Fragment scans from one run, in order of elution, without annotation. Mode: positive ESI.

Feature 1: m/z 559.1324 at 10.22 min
#mz,rel_int
207.034,40
266.107,47
267.197,39
301.820,39
365.037,39
372.108,50
373.107,45
374.095,49
378.292,44
407.154,41
478.805,41
515.192,50
536.474,47
559.132,1000

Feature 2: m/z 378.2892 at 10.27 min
#mz,rel_int
81.068,136
112.031,145
157.018,116
170.127,145
201.010,124
223.048,124
257.084,124
275.096,145
303.300,107
331.219,107
340.367,124
355.106,132
359.245,141
378.289,1000

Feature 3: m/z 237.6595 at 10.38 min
#mz,rel_int
95.085,95
119.000,99
121.103,71
123.120,138
126.053,110
131.002,230
147.080,74
149.016,339
167.024,845
167.148,88
168.024,88
172.976,78
217.146,763
226.151,1000

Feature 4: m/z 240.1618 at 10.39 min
#mz,rel_int
85.105,73
112.027,156
112.991,95
116.985,97
131.000,302
149.012,1000
167.025,558
185.034,59
199.223,97
208.141,254
217.147,517
220.254,67
226.149,812
226.178,79

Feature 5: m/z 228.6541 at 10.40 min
#mz,rel_int
116.942,475
119.977,280
131.000,317
131.047,378
175.037,415
181.948,293
183.084,329
205.992,329
211.076,378
213.057,378
214.061,585
217.028,317
217.146,1000
226.150,671

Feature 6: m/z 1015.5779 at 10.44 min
#mz,rel_int
284.814,16
378.798,14
381.287,21
436.951,26
557.454,17
635.295,14
654.250,20
657.166,26
657.269,1000
658.135,22
658.271,415
659.279,116
661.283,21
673.246,16

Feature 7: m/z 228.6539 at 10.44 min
#mz,rel_int
81.072,250
119.974,240
129.074,229
145.063,396
148.044,292
175.037,1000
181.975,302
186.063,250
186.958,313
187.001,333
187.164,240
205.146,396
213.047,229
226.940,344

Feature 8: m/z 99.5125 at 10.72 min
#mz,rel_int
88.003,175
88.018,107
90.032,126
94.947,71
97.010,1000
98.007,84

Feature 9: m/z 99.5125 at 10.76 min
#mz,rel_int
87.001,133
88.002,378
88.023,526
89.001,178
94.000,244
97.010,1000
97.027,355
97.061,230
98.005,430

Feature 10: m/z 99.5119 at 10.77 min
#mz,rel_int
89.002,217
97.009,1000
97.029,462

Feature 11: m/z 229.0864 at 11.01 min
#mz,rel_int
119.976,114
129.996,93
135.946,93
139.987,68
144.986,71
145.048,93
173.098,59
175.043,102
186.960,68
187.040,59
213.053,191
213.117,65
216.986,86
229.083,1000

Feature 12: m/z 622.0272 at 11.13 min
#mz,rel_int
81.070,108
184.883,116
232.134,104
244.835,112
269.940,125
291.188,104
512.790,108
519.731,116
540.010,166
552.534,108
555.609,104
588.460,174
620.421,112
622.029,1000

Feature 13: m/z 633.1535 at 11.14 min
#mz,rel_int
193.169,42
259.165,55
277.179,44
285.009,39
299.067,44
303.069,40
371.100,68
374.096,45
418.673,44
446.118,52
451.658,50
539.451,44
631.491,50
633.152,1000

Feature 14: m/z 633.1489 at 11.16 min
#mz,rel_int
87.051,47
182.909,53
223.058,52
286.010,43
299.065,52
355.065,46
357.065,68
508.695,47
563.948,53
583.490,44
589.285,43
617.018,49
631.470,62
633.149,1000

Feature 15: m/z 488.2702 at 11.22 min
#mz,rel_int
172.075,59
200.026,74
213.017,65
229.137,101
262.006,74
317.182,189
319.079,59
335.192,265
335.270,122
336.191,153
349.158,103
349.348,59
387.736,65
488.276,1000

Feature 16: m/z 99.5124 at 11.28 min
#mz,rel_int
88.005,242
89.001,250
97.009,1000
98.010,182

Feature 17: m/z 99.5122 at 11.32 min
#mz,rel_int
83.086,47
97.008,1000
98.010,97

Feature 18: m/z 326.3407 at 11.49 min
#mz,rel_int
184.889,190
206.994,105
212.872,105
236.878,105
238.881,105
258.863,181
261.889,278
279.902,190
281.905,141
284.296,234
294.075,117
297.134,121
324.165,117
326.342,1000

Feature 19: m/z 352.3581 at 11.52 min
#mz,rel_int
100.074,89
200.888,79
242.122,75
247.110,79
265.256,96
280.882,79
282.828,82
290.841,79
302.207,100
310.343,68
324.913,89
332.917,82
350.356,114
352.358,1000

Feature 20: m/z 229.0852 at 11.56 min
#mz,rel_int
117.073,109
119.973,152
135.950,97
145.956,125
156.083,109
158.071,97
163.955,101
177.021,117
183.033,89
187.038,179
187.979,128
188.117,97
213.055,171
229.089,1000

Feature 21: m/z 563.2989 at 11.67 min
#mz,rel_int
184.887,30
406.221,35
419.221,85
420.226,31
433.198,70
433.228,30
435.256,63
447.215,135
448.226,114
507.281,32
535.285,83
536.302,44
560.311,35
563.303,1000

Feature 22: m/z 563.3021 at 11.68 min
#mz,rel_int
405.205,48
419.213,32
433.201,48
434.241,55
435.252,66
447.223,156
448.221,49
461.234,36
462.229,33
507.273,39
534.259,39
535.270,77
535.299,42
563.301,1000

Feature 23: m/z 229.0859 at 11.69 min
#mz,rel_int
81.074,73
145.956,55
158.160,98
163.967,122
168.028,67
175.039,165
177.940,89
181.975,76
184.879,80
186.992,116
187.123,73
194.911,73
213.054,80
229.088,1000

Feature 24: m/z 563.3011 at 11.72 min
#mz,rel_int
80.950,58
156.096,42
337.104,49
435.245,86
447.218,140
463.281,47
505.265,56
534.271,44
535.264,83
536.300,61
560.523,51
560.656,47
561.318,45
563.299,1000

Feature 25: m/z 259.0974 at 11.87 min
#mz,rel_int
90.974,142
115.966,114
198.079,146
204.057,128
217.052,237
218.146,142
230.896,142
233.856,164
235.899,196
243.066,183
244.073,183
245.952,205
253.905,187
259.100,1000

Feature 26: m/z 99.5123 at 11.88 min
#mz,rel_int
74.933,165
97.008,1000
97.096,108

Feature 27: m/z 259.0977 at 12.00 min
#mz,rel_int
90.975,1000
115.967,645
161.061,419
187.041,435
189.060,435
202.029,419
202.125,435
205.047,661
214.887,484
216.925,468
227.069,678
227.870,371
229.051,645
251.918,548

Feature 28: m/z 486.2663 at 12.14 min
#mz,rel_int
125.129,174
184.887,234
189.006,219
203.002,269
204.971,169
226.225,209
287.099,194
310.093,577
324.107,224
335.152,254
356.162,433
358.153,1000
359.651,174
486.260,318

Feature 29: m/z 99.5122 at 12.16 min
#mz,rel_int
74.938,109
88.007,302
97.011,1000
97.028,182
98.009,250

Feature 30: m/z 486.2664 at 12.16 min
#mz,rel_int
127.042,480
128.956,192
202.986,172
225.041,187
230.013,197
239.238,192
286.102,177
310.059,217
310.102,424
311.100,429
335.144,232
358.142,1000
359.141,379
377.657,202

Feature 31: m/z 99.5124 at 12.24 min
#mz,rel_int
88.005,478
97.010,1000
97.509,135
99.512,594

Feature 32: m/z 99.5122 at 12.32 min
#mz,rel_int
74.937,289
88.004,1000
97.010,889
97.025,556
98.007,678

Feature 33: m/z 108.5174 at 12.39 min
#mz,rel_int
80.937,481
87.006,556
100.048,259
106.015,481
107.016,1000

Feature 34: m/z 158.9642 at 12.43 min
#mz,rel_int
90.976,1000
116.973,91
117.976,147
135.971,208

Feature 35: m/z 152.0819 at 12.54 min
#mz,rel_int
111.085,232
122.082,232
123.056,116
124.083,203
127.051,174
135.060,138
152.080,1000

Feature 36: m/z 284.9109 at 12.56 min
#mz,rel_int
233.900,227
238.881,153
240.917,153
243.890,179
251.912,450
256.888,153
261.895,1000
262.891,297
263.887,336
279.905,489
283.169,162
283.195,188
283.245,192
283.294,162

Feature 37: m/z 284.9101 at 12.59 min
#mz,rel_int
116.973,444
227.156,167
228.889,236
230.890,144
233.906,278
238.879,231
251.911,231
261.893,1000
262.902,255
263.892,292
279.905,949
281.904,338
282.908,153
283.282,306

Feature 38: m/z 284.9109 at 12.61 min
#mz,rel_int
115.962,301
210.879,266
212.877,217
222.909,222
228.896,562
233.900,428
238.875,473
243.877,483
261.893,1000
262.899,335
263.889,473
279.908,936
283.154,355
283.283,241

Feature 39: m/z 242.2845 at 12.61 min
#mz,rel_int
154.079,86
157.020,112
175.952,99
179.076,99
184.844,99
184.890,220
189.052,159
199.965,121
203.012,91
210.879,164
220.982,142
226.910,91
229.122,103
242.288,1000

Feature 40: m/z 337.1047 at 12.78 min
#mz,rel_int
82.944,105
137.966,139
139.984,110
159.875,105
167.931,158
268.843,110
276.157,91
279.202,129
288.887,105
306.876,211
321.322,100
327.906,100
335.248,182
337.103,1000

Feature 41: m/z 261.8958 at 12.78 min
#mz,rel_int
119.042,487
131.051,487
160.111,351
161.098,892
172.089,621
190.056,487
210.883,811
218.052,784
219.901,621
222.858,432
231.046,568
238.885,1000
245.163,838
260.138,459

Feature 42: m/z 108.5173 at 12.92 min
#mz,rel_int
97.009,1000
98.013,585

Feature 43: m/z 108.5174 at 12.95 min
#mz,rel_int
98.012,1000
106.004,575

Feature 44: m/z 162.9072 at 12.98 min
#mz,rel_int
99.971,296
117.954,268
119.956,155
121.045,465
136.062,211
162.905,1000

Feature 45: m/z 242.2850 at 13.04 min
#mz,rel_int
90.964,54
133.976,67
143.962,54
159.039,71
160.954,54
179.122,39
179.981,116
184.887,37
189.053,106
198.224,47
201.069,62
213.045,39
214.134,49
242.287,1000

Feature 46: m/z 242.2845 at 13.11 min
#mz,rel_int
90.977,150
107.963,111
116.968,59
158.969,88
180.997,95
184.071,72
189.053,95
197.069,111
199.147,75
201.968,69
202.967,49
228.071,101
231.907,91
242.284,1000

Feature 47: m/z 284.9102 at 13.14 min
#mz,rel_int
109.078,156
192.865,113
210.886,270
216.915,113
233.897,183
251.920,213
253.942,152
261.892,1000
262.895,135
263.883,183
279.857,117
279.909,226
280.900,170
283.260,161

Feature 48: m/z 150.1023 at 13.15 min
#mz,rel_int
80.941,127
82.945,51
109.045,63
110.063,80
124.967,63
126.970,127
133.928,143
150.104,1000

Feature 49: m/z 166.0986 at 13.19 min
#mz,rel_int
124.087,438
125.090,153
126.102,66
149.081,72
150.087,66
166.099,1000

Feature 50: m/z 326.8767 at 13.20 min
#mz,rel_int
85.099,100
90.975,1000
158.960,428
197.073,111
202.874,118
243.879,118
258.957,132
261.894,447
269.919,118
271.990,104
273.121,107
279.905,418
284.905,189
285.121,132

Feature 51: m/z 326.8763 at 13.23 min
#mz,rel_int
90.976,1000
117.959,86
158.967,103
183.164,133
184.891,86
210.884,74
215.888,80
227.120,189
230.905,91
239.076,83
240.866,89
241.050,89
261.896,83
279.905,289

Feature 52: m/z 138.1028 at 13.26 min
#mz,rel_int
80.946,75
96.936,67
97.075,73
110.056,54
115.965,73
116.973,38
126.970,40
138.104,1000

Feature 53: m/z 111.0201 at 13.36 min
#mz,rel_int
83.998,82
87.987,79
88.004,615
97.011,1000
98.006,246
100.009,104
106.016,618
108.995,77
109.018,434
111.022,149

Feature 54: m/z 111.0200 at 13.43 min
#mz,rel_int
81.085,111
88.004,663
89.003,180
93.001,77
96.952,83
97.009,926
98.008,197
100.012,186
101.012,197
106.014,1000
106.124,49
107.014,234
109.021,83

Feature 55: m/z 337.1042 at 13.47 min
#mz,rel_int
80.946,108
140.063,72
148.048,72
200.059,68
254.008,50
326.891,57
335.069,57
335.215,104
337.105,1000

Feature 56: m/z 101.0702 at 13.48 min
#mz,rel_int
100.071,107
100.517,59
101.070,1000

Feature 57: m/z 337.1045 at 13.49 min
#mz,rel_int
82.946,54
132.988,54
158.021,52
158.938,60
212.116,97
217.928,80
219.209,63
226.959,52
261.920,92
289.879,60
293.085,66
335.183,52
335.225,52
337.105,1000

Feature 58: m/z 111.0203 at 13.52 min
#mz,rel_int
88.005,295
88.043,90
97.009,1000
98.874,66
100.014,78
101.017,78
106.015,931
107.013,137
109.021,227
111.021,93

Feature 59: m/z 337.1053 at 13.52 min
#mz,rel_int
82.943,107
135.002,75
140.066,72
165.050,65
166.088,140
184.892,81
186.991,91
190.966,75
191.902,59
268.983,65
295.953,62
335.186,81
335.247,85
337.106,1000

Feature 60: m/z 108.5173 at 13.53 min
#mz,rel_int
81.031,1000

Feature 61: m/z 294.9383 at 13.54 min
#mz,rel_int
90.976,453
158.965,1000
167.122,99
173.088,102
182.894,95
195.097,117
223.094,95
226.950,533
252.966,95
253.106,157
254.287,139
256.273,109
293.108,109
293.180,117

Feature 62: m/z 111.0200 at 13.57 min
#mz,rel_int
84.080,38
88.005,350
89.001,91
97.009,1000
99.994,98
101.008,98
106.012,717
107.012,91
108.062,42
108.968,98
108.994,77
109.017,294
109.089,49
111.022,108

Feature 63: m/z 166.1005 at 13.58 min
#mz,rel_int
83.059,104
97.076,104
121.079,86
124.078,118
125.052,58
125.079,311
126.086,63
148.086,179
149.080,49
150.089,81
156.995,107
166.100,1000

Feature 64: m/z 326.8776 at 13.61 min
#mz,rel_int
90.977,1000
114.123,97
158.967,465
169.034,97
190.084,94
190.897,111
190.973,111
243.884,125
254.099,146
256.892,125
261.895,142
263.894,108
284.804,111
286.908,97

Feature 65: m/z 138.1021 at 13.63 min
#mz,rel_int
80.946,144
110.058,66
121.074,91
122.068,78
123.064,56
138.101,1000

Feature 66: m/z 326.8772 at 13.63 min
#mz,rel_int
80.951,141
90.975,1000
158.963,848
167.179,91
228.892,112
235.902,257
253.310,91
257.144,94
258.995,98
261.897,210
278.907,94
279.875,94
285.121,134
286.901,101

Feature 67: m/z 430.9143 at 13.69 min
#mz,rel_int
80.949,73
90.976,167
116.076,76
126.974,67
133.083,73
158.949,202
182.894,82
184.890,191
226.950,1000
264.009,103
370.848,76
428.117,70
428.743,103
428.993,97

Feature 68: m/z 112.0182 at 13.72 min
#mz,rel_int
86.063,114
88.005,265
89.002,322
97.010,886
98.006,673
100.011,280
100.031,133
101.011,156
106.016,711
106.053,76
107.015,507
109.020,1000
110.014,322
112.018,95

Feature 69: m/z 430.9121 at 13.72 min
#mz,rel_int
80.947,97
90.976,315
107.963,198
158.965,412
223.111,93
226.950,1000
227.955,230
266.046,109
279.905,117
362.929,234
392.012,101
428.217,125
428.738,117
429.284,265

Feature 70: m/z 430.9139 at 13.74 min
#mz,rel_int
87.042,84
90.981,153
149.021,96
158.966,114
184.886,102
200.076,75
219.043,75
226.950,1000
227.957,90
297.064,105
362.921,183
365.013,99
428.734,147
429.241,90

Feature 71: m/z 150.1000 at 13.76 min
#mz,rel_int
80.949,338
82.943,114
105.035,72
108.055,58
134.074,89
141.088,55
150.101,1000

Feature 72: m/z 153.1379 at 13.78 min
#mz,rel_int
82.943,53
111.073,89
124.081,103
150.053,89
153.137,1000

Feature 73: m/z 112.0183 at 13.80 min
#mz,rel_int
84.045,94
88.002,696
89.018,134
89.996,169
97.009,1000
98.005,388
106.013,647
107.013,303
110.015,154

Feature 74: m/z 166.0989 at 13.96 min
#mz,rel_int
80.949,120
83.059,135
107.063,59
109.073,66
124.050,57
124.086,450
125.081,162
126.086,69
147.063,34
148.073,71
148.098,39
166.100,1000

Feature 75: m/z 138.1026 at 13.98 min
#mz,rel_int
80.943,61
119.992,111
135.969,114
138.104,1000

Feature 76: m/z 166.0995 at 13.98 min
#mz,rel_int
80.949,179
83.060,289
107.061,80
122.087,76
124.086,498
125.082,175
126.065,99
126.080,133
138.097,80
146.953,53
148.085,247
149.080,72
166.099,1000

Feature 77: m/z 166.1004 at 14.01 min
#mz,rel_int
80.947,108
83.061,139
104.970,72
110.063,59
122.084,70
124.075,57
124.089,147
148.091,62
149.087,116
166.101,1000

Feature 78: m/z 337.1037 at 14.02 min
#mz,rel_int
82.947,37
90.975,51
107.964,46
110.070,71
132.989,39
190.901,71
201.115,39
201.861,64
241.070,51
270.965,55
277.291,62
296.332,55
335.212,48
337.103,1000

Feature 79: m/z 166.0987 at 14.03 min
#mz,rel_int
80.947,60
107.065,116
107.087,126
124.088,298
125.073,307
148.084,395
149.083,205
166.100,1000

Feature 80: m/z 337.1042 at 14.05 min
#mz,rel_int
107.968,44
170.153,44
190.901,42
219.171,65
222.923,46
226.948,79
230.129,76
230.875,109
253.075,35
266.994,42
268.898,48
278.292,69
303.067,53
337.103,1000

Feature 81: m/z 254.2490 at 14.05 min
#mz,rel_int
83.079,587
85.106,609
95.087,674
111.120,739
141.125,391
147.089,457
184.872,500
184.888,391
212.231,1000
213.237,435
215.084,522

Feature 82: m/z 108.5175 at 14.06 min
#mz,rel_int
81.048,1000

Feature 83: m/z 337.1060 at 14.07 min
#mz,rel_int
80.950,69
104.992,100
132.988,76
143.168,83
176.089,76
206.927,69
226.951,86
272.848,76
294.056,93
294.215,69
335.178,76
335.210,69
335.254,72
337.102,1000

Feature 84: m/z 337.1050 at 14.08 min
#mz,rel_int
80.949,83
111.120,96
123.008,76
132.987,96
153.027,73
170.962,96
203.018,86
215.085,73
249.124,56
251.013,113
266.985,83
268.957,86
276.947,73
337.102,1000

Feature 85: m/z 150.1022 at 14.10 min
#mz,rel_int
80.947,450
82.945,426
110.081,139
123.101,201
150.100,1000

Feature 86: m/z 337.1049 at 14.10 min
#mz,rel_int
89.060,88
122.095,65
132.986,78
166.089,111
197.037,82
213.123,65
226.945,72
242.847,59
243.001,65
262.162,59
264.195,82
335.041,82
335.183,167
337.104,1000

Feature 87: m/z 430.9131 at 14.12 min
#mz,rel_int
90.976,447
118.970,115
158.963,920
164.917,115
226.950,1000
228.027,142
252.875,146
265.019,119
298.015,124
298.896,115
364.982,142
383.106,119
428.739,177
429.285,150

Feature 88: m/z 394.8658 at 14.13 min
#mz,rel_int
90.975,241
154.155,96
158.964,379
159.970,110
162.042,117
185.889,85
204.095,106
226.916,99
226.952,1000
238.909,113
324.901,117
378.377,103
393.208,458
393.292,99

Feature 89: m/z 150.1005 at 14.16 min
#mz,rel_int
80.949,124
93.071,56
109.078,56
110.062,53
110.096,68
120.041,65
124.967,38
132.059,32
135.071,106
150.102,1000

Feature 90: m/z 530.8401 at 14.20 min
#mz,rel_int
90.954,119
90.976,291
132.987,155
158.965,403
191.063,96
191.902,116
226.950,1000
227.948,92
294.918,132
294.936,132
337.007,92
361.000,99
361.863,119
362.925,221

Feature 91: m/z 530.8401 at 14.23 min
#mz,rel_int
90.977,279
158.964,416
173.014,91
179.092,97
216.915,88
226.952,1000
272.812,94
294.942,134
319.282,85
326.021,77
358.948,94
362.943,80
389.181,88
424.802,85

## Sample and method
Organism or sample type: Citrus sinensis
Instrument: maXis 4G
Preparation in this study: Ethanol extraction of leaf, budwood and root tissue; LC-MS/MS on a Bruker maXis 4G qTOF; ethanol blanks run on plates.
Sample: disease rating: 0.5; genotype: rootstock Sour Orange; material: Leaf; strain: Parson Brown scion; extract: ethanol; setting: orchard grove
Dataset: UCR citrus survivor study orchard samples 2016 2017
